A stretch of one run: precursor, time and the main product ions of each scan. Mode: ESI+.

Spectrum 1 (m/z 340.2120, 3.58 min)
|Peak m/z|I|
|---|---|
|76.038|47|
|111.080|53|
|131.092|43|
|137.061|65|
|137.092|35|
|141.092|39|
|142.090|56|
|153.089|45|
|163.111|52|
|165.086|53|
|169.086|39|
|175.112|38|
|182.113|43|
|197.119|52|
|198.111|34|
|199.063|39|
|211.159|34|
|216.131|50|
|235.133|37|
|247.094|43|
|247.190|48|
|248.167|55|
|249.185|46|
|249.211|40|
|281.181|43|
|283.244|47|
|284.192|35|
|296.217|48|
|300.912|37|
|305.138|41|
|306.205|48|
|322.192|42|
|324.210|46|
|338.166|38|
|338.209|100|
|340.209|39|

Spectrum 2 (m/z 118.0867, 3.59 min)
|Peak m/z|I|
|---|---|
|115.056|18|
|118.088|100|

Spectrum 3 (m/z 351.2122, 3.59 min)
|Peak m/z|I|
|---|---|
|173.119|18|
|178.050|13|
|191.076|26|
|194.172|10|
|194.834|14|
|204.070|25|
|215.077|20|
|221.237|18|
|223.089|17|
|224.162|24|
|229.157|15|
|231.160|11|
|238.216|22|
|239.159|14|
|257.182|9|
|271.151|6|
|276.067|10|
|277.181|9|
|277.208|7|
|290.155|26|
|290.968|15|
|297.217|9|
|312.737|19|
|315.184|22|
|317.175|19|
|329.197|19|
|331.206|14|
|332.122|15|
|333.197|21|
|334.310|14|
|345.384|7|
|347.916|9|
|349.126|16|
|349.202|31|
|349.375|9|
|351.217|100|

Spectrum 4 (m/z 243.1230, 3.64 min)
|Peak m/z|I|
|---|---|
|83.086|100|
|95.053|86|
|121.102|89|
|133.098|58|
|137.099|54|
|143.064|59|
|151.108|51|
|155.106|80|
|160.996|50|
|161.089|72|
|163.076|35|
|165.164|62|
|183.093|68|
|187.079|61|
|191.109|57|
|200.128|51|
|201.108|53|
|207.132|74|
|209.153|43|
|225.113|66|
|229.070|73|

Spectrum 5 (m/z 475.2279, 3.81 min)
|Peak m/z|I|
|---|---|
|118.099|46|
|133.061|45|
|151.074|45|
|172.118|34|
|185.143|57|
|193.054|45|
|193.120|41|
|195.092|41|
|203.029|48|
|211.127|44|
|211.162|53|
|227.133|47|
|233.107|40|
|249.110|100|
|250.111|38|
|252.207|38|
|253.089|47|
|271.154|51|
|303.123|52|
|315.143|47|
|318.210|38|
|331.115|55|
|359.211|43|
|367.236|38|
|372.262|43|
|379.256|34|
|382.235|55|
|397.207|41|
|421.040|34|
|424.248|37|
|432.101|40|
|439.284|41|
|443.259|50|
|459.276|37|
|473.235|38|
|473.265|72|

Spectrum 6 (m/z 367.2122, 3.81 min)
|Peak m/z|I|
|---|---|
|90.975|45|
|93.067|42|
|101.059|44|
|101.077|63|
|111.082|52|
|119.086|42|
|123.090|46|
|127.071|41|
|133.102|50|
|140.068|62|
|142.093|50|
|155.108|69|
|164.075|54|
|165.121|44|
|169.104|52|
|173.072|45|
|183.147|56|
|190.121|44|
|199.100|49|
|208.108|43|
|223.107|62|
|270.115|43|
|275.196|47|
|291.182|44|
|293.214|63|
|294.181|46|
|301.061|48|
|311.224|52|
|315.083|46|
|329.222|46|
|339.114|44|
|348.212|41|
|351.212|59|
|357.097|44|
|365.145|46|
|367.211|100|

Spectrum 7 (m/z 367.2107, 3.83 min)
|Peak m/z|I|
|---|---|
|99.046|61|
|101.061|51|
|113.058|39|
|114.096|60|
|117.086|64|
|140.067|79|
|141.092|47|
|151.111|41|
|165.072|41|
|165.092|49|
|172.056|40|
|181.049|41|
|195.137|50|
|201.108|54|
|203.123|43|
|209.128|45|
|210.115|46|
|213.118|62|
|226.095|56|
|229.061|50|
|232.119|52|
|236.201|45|
|253.190|59|
|279.164|49|
|287.118|40|
|306.236|48|
|329.125|44|
|331.213|51|
|335.113|52|
|349.198|43|
|353.223|59|
|357.187|39|
|360.286|44|
|365.144|50|
|365.241|40|
|367.213|100|

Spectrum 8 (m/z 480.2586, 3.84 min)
|Peak m/z|I|
|---|---|
|83.050|40|
|89.064|49|
|107.052|73|
|123.043|33|
|129.035|35|
|133.100|39|
|147.079|33|
|155.096|38|
|161.102|40|
|162.097|34|
|167.068|35|
|170.103|45|
|180.087|38|
|189.130|100|
|191.072|36|
|216.104|40|
|234.149|41|
|241.084|41|
|265.165|35|
|283.174|74|
|283.206|38|
|289.146|44|
|294.144|35|
|309.176|47|
|309.225|35|
|321.103|37|
|321.167|37|
|337.125|35|
|351.191|33|
|361.196|34|
|363.177|34|
|397.262|37|
|437.115|40|
|443.259|59|
|445.248|37|
|461.227|42|

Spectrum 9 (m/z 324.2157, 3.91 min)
|Peak m/z|I|
|---|---|
|121.065|95|
|122.066|87|
|129.967|82|
|141.104|62|
|143.083|66|
|147.113|68|
|149.092|77|
|159.115|75|
|165.093|60|
|171.124|56|
|183.107|73|
|187.150|61|
|205.123|53|
|205.174|48|
|213.157|82|
|225.214|47|
|229.170|49|
|240.199|70|
|241.158|52|
|249.176|42|
|263.123|71|
|264.227|51|
|265.204|83|
|267.150|40|
|272.194|73|
|282.860|48|
|287.055|66|
|289.177|53|
|291.155|53|
|306.198|57|
|307.194|62|
|307.222|68|
|308.216|53|
|309.169|36|
|322.220|51|
|324.215|100|

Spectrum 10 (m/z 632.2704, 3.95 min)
|Peak m/z|I|
|---|---|
|118.086|20|
|119.089|21|
|149.101|25|
|157.117|19|
|163.050|26|
|167.068|22|
|181.049|37|
|191.071|57|
|193.081|20|
|209.078|21|
|234.086|19|
|237.128|18|
|242.187|22|
|256.191|18|
|261.108|23|
|263.095|23|
|309.145|17|
|321.136|17|
|323.187|19|
|325.107|28|
|325.163|19|
|341.248|17|
|357.130|18|
|359.121|17|
|363.145|20|
|385.127|17|
|387.140|18|
|404.147|17|
|417.149|100|
|439.284|18|
|514.164|21|
|534.189|19|
|567.209|18|
|577.305|23|
|579.229|22|
|579.389|20|

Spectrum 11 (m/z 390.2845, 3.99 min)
|Peak m/z|I|
|---|---|
|93.071|47|
|97.103|42|
|99.042|42|
|111.044|35|
|123.118|33|
|125.096|38|
|133.107|44|
|137.053|34|
|143.068|36|
|152.046|35|
|161.084|48|
|167.106|49|
|175.073|33|
|187.101|45|
|196.015|38|
|217.149|47|
|224.141|36|
|228.123|46|
|231.122|44|
|241.075|33|
|243.203|34|
|245.141|39|
|249.107|39|
|260.174|35|
|279.236|71|
|322.112|34|
|322.155|42|
|331.122|43|
|336.254|47|
|352.223|35|
|354.262|100|
|355.270|50|
|357.274|38|
|358.131|60|
|372.269|57|
|373.280|40|

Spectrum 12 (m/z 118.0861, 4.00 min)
|Peak m/z|I|
|---|---|
|107.110|6|
|118.087|100|

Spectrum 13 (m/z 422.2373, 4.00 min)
|Peak m/z|I|
|---|---|
|97.097|58|
|109.102|66|
|141.102|70|
|145.049|65|
|149.135|51|
|153.090|57|
|159.097|55|
|167.073|70|
|171.100|62|
|196.146|66|
|199.092|47|
|211.130|49|
|213.111|53|
|217.146|51|
|227.132|66|
|232.134|65|
|241.189|52|
|243.119|50|
|244.131|100|
|247.082|62|
|265.145|49|
|267.159|65|
|276.107|51|
|277.182|63|
|329.132|58|
|341.207|70|
|351.261|57|
|362.168|55|
|367.251|53|
|382.092|57|
|385.220|88|
|389.205|68|
|390.201|49|
|405.194|69|
|405.270|49|
|420.099|56|

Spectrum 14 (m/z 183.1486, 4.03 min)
|Peak m/z|I|
|---|---|
|97.966|22|
|109.100|29|
|113.962|33|
|125.056|21|
|149.979|25|
|156.138|100|
|157.092|28|
|157.140|26|
|159.969|24|
|161.969|34|
|165.116|24|
|183.151|96|

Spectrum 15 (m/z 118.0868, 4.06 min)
|Peak m/z|I|
|---|---|
|98.783|19|
|118.087|100|

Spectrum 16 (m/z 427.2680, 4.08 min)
|Peak m/z|I|
|---|---|
|109.080|7|
|110.108|8|
|114.098|11|
|143.066|9|
|163.066|8|
|165.089|8|
|173.101|7|
|181.084|7|
|190.834|8|
|213.125|9|
|219.069|9|
|223.131|8|
|227.128|7|
|266.179|7|
|269.139|13|
|281.187|8|
|293.139|7|
|322.883|8|
|324.228|7|
|327.177|8|
|332.259|6|
|348.829|7|
|362.225|7|
|371.220|7|
|383.204|9|
|384.104|8|
|384.227|7|
|387.113|8|
|393.180|7|
|393.314|8|
|395.264|9|
|405.210|7|
|409.269|8|
|413.254|8|
|425.248|8|
|427.266|100|

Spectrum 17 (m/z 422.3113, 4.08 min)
|Peak m/z|I|
|---|---|
|101.059|63|
|109.098|29|
|127.076|29|
|140.116|34|
|141.090|32|
|155.107|65|
|159.117|32|
|161.134|30|
|162.072|45|
|173.116|36|
|177.124|43|
|179.142|36|
|181.089|34|
|181.120|39|
|192.171|31|
|207.133|33|
|229.144|100|
|247.164|94|
|249.154|40|
|253.171|33|
|256.042|41|
|266.007|30|
|266.114|32|
|269.176|99|
|295.230|31|
|331.102|36|
|351.258|60|
|351.317|32|
|365.102|45|
|370.263|51|
|378.320|42|
|385.187|31|
|385.250|33|
|395.121|33|
|403.149|30|
|405.222|30|

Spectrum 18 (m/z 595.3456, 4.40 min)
|Peak m/z|I|
|---|---|
|181.122|30|
|191.073|40|
|203.103|28|
|215.063|33|
|219.084|28|
|221.166|27|
|228.141|33|
|233.083|37|
|247.143|41|
|250.059|31|
|253.101|36|
|279.154|31|
|295.215|34|
|309.200|30|
|331.141|33|
|341.039|29|
|354.170|33|
|363.209|31|
|373.145|29|
|379.237|33|
|403.132|37|
|427.288|31|
|430.165|29|
|449.260|30|
|479.256|34|
|507.259|28|
|519.297|31|
|525.367|33|
|535.283|28|
|538.290|37|
|541.339|28|
|552.403|41|
|593.285|58|
|593.302|37|
|593.326|43|
|595.349|100|

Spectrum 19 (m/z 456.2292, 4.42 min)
|Peak m/z|I|
|---|---|
|109.065|4|
|109.098|5|
|113.062|6|
|115.081|6|
|135.117|4|
|143.111|4|
|149.097|6|
|167.106|4|
|167.124|5|
|169.119|5|
|177.128|5|
|187.050|4|
|209.122|5|
|211.129|6|
|217.050|5|
|217.102|5|
|231.136|4|
|239.125|100|
|240.130|14|
|241.135|5|
|257.137|6|
|263.120|5|
|269.139|4|
|271.178|4|
|275.137|5|
|283.995|5|
|295.103|4|
|297.179|5|
|300.110|6|
|319.069|4|
|357.203|5|
|361.200|5|
|374.772|4|
|381.098|5|
|454.149|4|
|456.226|16|

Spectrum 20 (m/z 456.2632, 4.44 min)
|Peak m/z|I|
|---|---|
|107.083|8|
|109.100|8|
|123.081|9|
|135.084|9|
|137.062|7|
|139.111|8|
|165.131|6|
|173.077|7|
|177.014|6|
|177.133|7|
|191.087|8|
|195.140|9|
|227.170|11|
|229.105|8|
|239.126|100|
|240.130|26|
|241.127|7|
|249.098|8|
|267.122|9|
|270.138|7|
|274.198|7|
|281.148|7|
|288.123|7|
|303.100|6|
|311.084|8|
|312.913|9|
|317.172|7|
|337.217|8|
|376.228|8|
|395.256|10|
|396.142|8|
|404.207|14|
|424.761|8|
|440.272|9|
|441.151|11|
|441.260|6|

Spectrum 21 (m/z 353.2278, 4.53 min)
|Peak m/z|I|
|---|---|
|81.073|44|
|109.059|15|
|123.046|30|
|143.109|51|
|149.128|38|
|151.096|37|
|171.121|18|
|183.104|26|
|192.069|38|
|201.088|34|
|209.119|32|
|219.140|34|
|221.066|28|
|240.159|25|
|249.095|18|
|251.116|8|
|251.192|30|
|253.026|25|
|255.165|29|
|263.036|40|
|263.949|39|
|292.234|20|
|301.202|23|
|317.197|20|
|319.232|21|
|333.162|38|
|337.206|30|
|337.239|30|
|337.998|22|
|351.164|32|
|351.216|22|
|353.230|100|

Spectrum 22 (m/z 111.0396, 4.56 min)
|Peak m/z|I|
|---|---|
|88.022|49|
|89.027|19|
|93.035|40|
|97.029|40|
|100.031|100|
|102.020|43|

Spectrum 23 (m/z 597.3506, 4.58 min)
|Peak m/z|I|
|---|---|
|89.061|40|
|92.067|38|
|95.086|46|
|97.064|43|
|114.105|40|
|118.086|43|
|142.069|39|
|163.060|37|
|163.152|44|
|209.174|35|
|211.136|51|
|219.213|45|
|225.113|49|
|225.151|39|
|237.220|61|
|255.234|92|
|256.238|41|
|267.163|50|
|271.161|45|
|277.062|50|
|300.110|37|
|318.161|48|
|321.160|40|
|325.097|57|
|325.103|41|
|357.139|52|
|370.956|45|
|380.167|44|
|384.111|41|
|389.158|38|
|446.265|38|
|530.075|36|
|543.352|38|
|594.327|43|
|595.289|100|
|595.348|36|

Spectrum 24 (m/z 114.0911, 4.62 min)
|Peak m/z|I|
|---|---|
|97.066|14|
|114.092|100|

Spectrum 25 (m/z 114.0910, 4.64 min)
|Peak m/z|I|
|---|---|
|79.054|13|
|114.092|100|

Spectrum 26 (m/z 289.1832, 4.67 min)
|Peak m/z|I|
|---|---|
|81.073|43|
|97.099|55|
|107.087|50|
|117.069|37|
|119.084|53|
|123.078|22|
|129.024|50|
|133.065|49|
|135.116|43|
|139.085|43|
|163.114|39|
|167.186|5|
|189.981|5|
|197.817|5|
|201.125|48|
|207.120|50|
|211.122|34|
|213.131|54|
|220.933|28|
|227.136|35|
|229.190|16|
|235.170|51|
|253.158|12|
|255.167|42|
|255.221|49|
|256.162|34|
|269.207|23|
|271.169|100|
|272.190|29|

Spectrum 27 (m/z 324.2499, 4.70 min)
|Peak m/z|I|
|---|---|
|84.100|9|
|99.050|86|
|107.050|80|
|115.103|36|
|135.079|87|
|143.068|83|
|161.119|78|
|174.096|67|
|204.113|83|
|219.101|100|
|239.119|100|
|242.199|62|
|259.187|64|
|261.166|42|
|263.197|50|
|275.255|80|
|285.064|19|
|289.170|37|
|289.255|66|
|291.161|62|
|296.213|55|
|305.195|86|
|306.177|50|
|307.197|89|
|322.116|62|

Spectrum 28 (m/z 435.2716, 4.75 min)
|Peak m/z|I|
|---|---|
|97.062|30|
|109.098|46|
|139.113|39|
|140.079|43|
|148.021|46|
|157.087|41|
|164.075|39|
|175.112|39|
|181.097|24|
|185.095|43|
|189.114|43|
|213.117|31|
|230.979|30|
|240.248|35|
|245.137|24|
|266.994|33|
|281.184|32|
|282.142|28|
|293.211|27|
|300.165|27|
|338.265|39|
|354.215|33|
|355.248|31|
|365.287|46|
|368.063|34|
|380.132|34|
|383.231|30|
|391.070|28|
|399.241|32|
|401.155|25|
|413.831|37|
|414.997|26|
|417.154|25|
|426.212|28|
|433.250|40|
|435.270|100|

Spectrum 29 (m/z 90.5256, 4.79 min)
|Peak m/z|I|
|---|---|
|87.208|4|
|88.024|100|

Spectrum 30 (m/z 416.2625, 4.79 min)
|Peak m/z|I|
|---|---|
|85.066|99|
|107.085|78|
|127.150|55|
|137.086|64|
|147.089|79|
|149.094|51|
|151.116|100|
|160.094|56|
|167.109|58|
|176.114|59|
|181.055|49|
|193.128|79|
|194.120|61|
|199.111|47|
|209.125|76|
|209.157|53|
|211.136|54|
|220.151|55|
|241.041|48|
|253.182|47|
|258.165|46|
|262.154|54|
|289.150|55|
|308.998|65|
|315.087|49|
|321.189|49|
|336.713|57|
|354.230|65|
|378.270|66|
|379.248|55|
|381.278|47|
|396.328|60|
|398.246|59|
|399.274|71|
|400.252|56|
|414.175|51|

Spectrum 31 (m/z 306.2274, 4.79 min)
|Peak m/z|I|
|---|---|
|93.068|51|
|95.081|32|
|112.999|19|
|114.062|31|
|117.056|43|
|119.087|30|
|137.132|49|
|154.841|26|
|155.150|33|
|169.052|37|
|171.134|40|
|218.126|31|
|237.110|34|
|238.146|18|
|247.175|35|
|262.215|14|
|269.204|27|
|269.939|21|
|270.174|31|
|271.129|24|
|271.190|100|
|271.312|17|
|272.197|22|
|278.139|28|
|287.992|21|
|290.091|42|

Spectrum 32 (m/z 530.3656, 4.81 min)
|Peak m/z|I|
|---|---|
|107.085|69|
|109.061|57|
|109.107|73|
|145.049|74|
|155.110|86|
|157.100|100|
|177.128|65|
|177.168|77|
|181.081|62|
|183.100|83|
|189.127|77|
|199.092|62|
|201.176|78|
|203.143|69|
|206.092|74|
|209.151|60|
|213.169|58|
|222.158|74|
|223.077|95|
|226.146|69|
|247.081|70|
|247.131|77|
|268.174|64|
|292.193|81|
|307.075|62|
|307.197|68|
|311.178|73|
|365.182|77|
|409.134|58|
|418.947|62|
|435.256|58|
|475.327|71|
|493.258|73|
|497.328|73|
|514.146|58|
|530.365|77|

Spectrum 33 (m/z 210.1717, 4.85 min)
|Peak m/z|I|
|---|---|
|97.064|60|
|100.097|100|
|133.098|45|
|135.114|43|
|149.060|61|
|175.097|54|
|193.137|25|
|195.126|48|
|210.170|44|

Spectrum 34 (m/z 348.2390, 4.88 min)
|Peak m/z|I|
|---|---|
|83.048|23|
|107.085|17|
|121.106|19|
|125.099|48|
|126.096|29|
|139.117|32|
|143.069|24|
|143.104|18|
|151.096|18|
|153.094|23|
|154.809|18|
|157.092|20|
|160.991|19|
|163.150|25|
|167.073|19|
|170.057|27|
|171.102|59|
|175.120|18|
|185.119|23|
|189.112|100|
|190.116|36|
|205.120|22|
|208.220|19|
|231.138|22|
|265.181|24|
|277.215|36|
|278.199|20|
|295.226|42|
|305.145|18|
|311.186|21|
|313.204|64|
|313.262|30|
|314.174|26|
|314.212|42|
|315.203|21|
|330.233|19|

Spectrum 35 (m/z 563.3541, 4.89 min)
|Peak m/z|I|
|---|---|
|96.052|47|
|125.092|46|
|137.060|47|
|146.092|55|
|151.077|59|
|177.057|45|
|189.116|56|
|209.145|53|
|219.096|53|
|226.119|44|
|245.073|52|
|269.172|47|
|281.178|44|
|282.185|46|
|293.221|52|
|313.026|44|
|317.218|54|
|321.203|47|
|331.184|43|
|335.185|47|
|336.192|69|
|356.223|64|
|403.240|46|
|407.290|51|
|409.226|52|
|411.227|46|
|417.930|47|
|431.247|50|
|449.282|78|
|463.307|45|
|503.303|46|
|529.348|46|
|531.271|53|
|531.514|68|
|561.335|61|
|563.358|100|

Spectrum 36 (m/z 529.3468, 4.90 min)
|Peak m/z|I|
|---|---|
|109.100|43|
|135.103|53|
|137.090|55|
|163.109|43|
|165.090|57|
|181.119|43|
|192.080|50|
|195.134|52|
|223.169|39|
|227.125|39|
|241.143|43|
|261.118|45|
|279.125|47|
|291.196|48|
|294.216|44|
|299.174|52|
|305.155|46|
|318.218|43|
|320.897|43|
|341.061|45|
|343.142|57|
|411.211|44|
|433.251|41|
|435.268|43|
|449.075|43|
|454.344|44|
|458.272|43|
|462.785|51|
|476.294|46|
|477.313|46|
|494.349|44|
|512.295|43|
|512.363|47|
|513.299|41|
|519.529|41|
|529.349|100|

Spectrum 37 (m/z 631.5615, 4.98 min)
|Peak m/z|I|
|---|---|
|101.063|26|
|124.082|29|
|135.082|27|
|135.118|35|
|143.107|25|
|151.037|23|
|177.054|24|
|183.096|28|
|191.115|29|
|193.123|32|
|239.965|26|
|245.154|33|
|250.250|61|
|253.184|29|
|255.066|23|
|280.265|26|
|298.274|29|
|299.282|23|
|316.280|100|
|317.290|28|
|318.292|41|
|327.209|24|
|335.307|23|
|338.271|42|
|338.302|26|
|349.245|24|
|373.176|35|
|378.881|27|
|379.110|24|
|419.256|24|
|519.302|29|
|577.363|45|
|578.414|25|
|611.495|31|
|612.426|25|
|614.324|23|

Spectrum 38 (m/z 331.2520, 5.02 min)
|Peak m/z|I|
|---|---|
|82.943|17|
|105.037|23|
|113.096|14|
|114.090|20|
|117.071|16|
|121.100|12|
|127.080|13|
|130.049|18|
|132.102|14|
|139.118|18|
|149.061|100|
|159.122|15|
|165.118|16|
|183.152|15|
|190.121|20|
|203.148|16|
|205.091|14|
|205.935|15|
|211.177|19|
|231.172|9|
|233.074|10|
|247.216|20|
|257.195|20|
|271.040|12|
|277.215|11|
|279.231|14|
|285.074|6|
|293.212|16|
|294.222|16|
|295.238|25|
|297.207|11|
|297.238|15|
|311.232|12|
|313.202|18|
|315.112|14|
|329.223|16|

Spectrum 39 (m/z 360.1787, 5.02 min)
|Peak m/z|I|
|---|---|
|99.078|48|
|101.057|37|
|105.032|51|
|108.054|72|
|113.071|46|
|123.083|39|
|163.075|100|
|163.096|59|
|167.092|62|
|173.140|63|
|188.939|64|
|189.111|40|
|190.121|38|
|202.005|43|
|204.150|64|
|217.196|37|
|221.119|49|
|225.164|56|
|227.158|51|
|263.143|37|
|267.160|59|
|279.191|41|
|295.161|37|
|297.197|49|
|297.265|44|
|305.218|59|
|322.284|48|
|324.267|46|
|325.170|41|
|325.206|40|
|342.240|41|
|343.201|37|
|344.222|36|
|345.163|33|
|345.196|57|
|350.230|56|

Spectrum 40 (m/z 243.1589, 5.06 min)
|Peak m/z|I|
|---|---|
|85.913|9|
|93.071|60|
|99.084|34|
|107.083|48|
|109.065|44|
|109.100|34|
|115.981|48|
|120.076|34|
|129.049|38|
|133.100|78|
|150.096|23|
|151.115|76|
|163.149|34|
|179.110|41|
|181.105|34|
|189.160|45|
|197.157|100|
|198.150|34|
|215.133|46|
|215.197|41|
|222.116|40|
|225.145|40|

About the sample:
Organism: Homo sapiens
Mass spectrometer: maXis
Time: week 8
Material: skin swab, Face
Treatment: personal products resumed
Clinical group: healthy
Method: C18 positive ESI, maXis Q-TOF
Dataset: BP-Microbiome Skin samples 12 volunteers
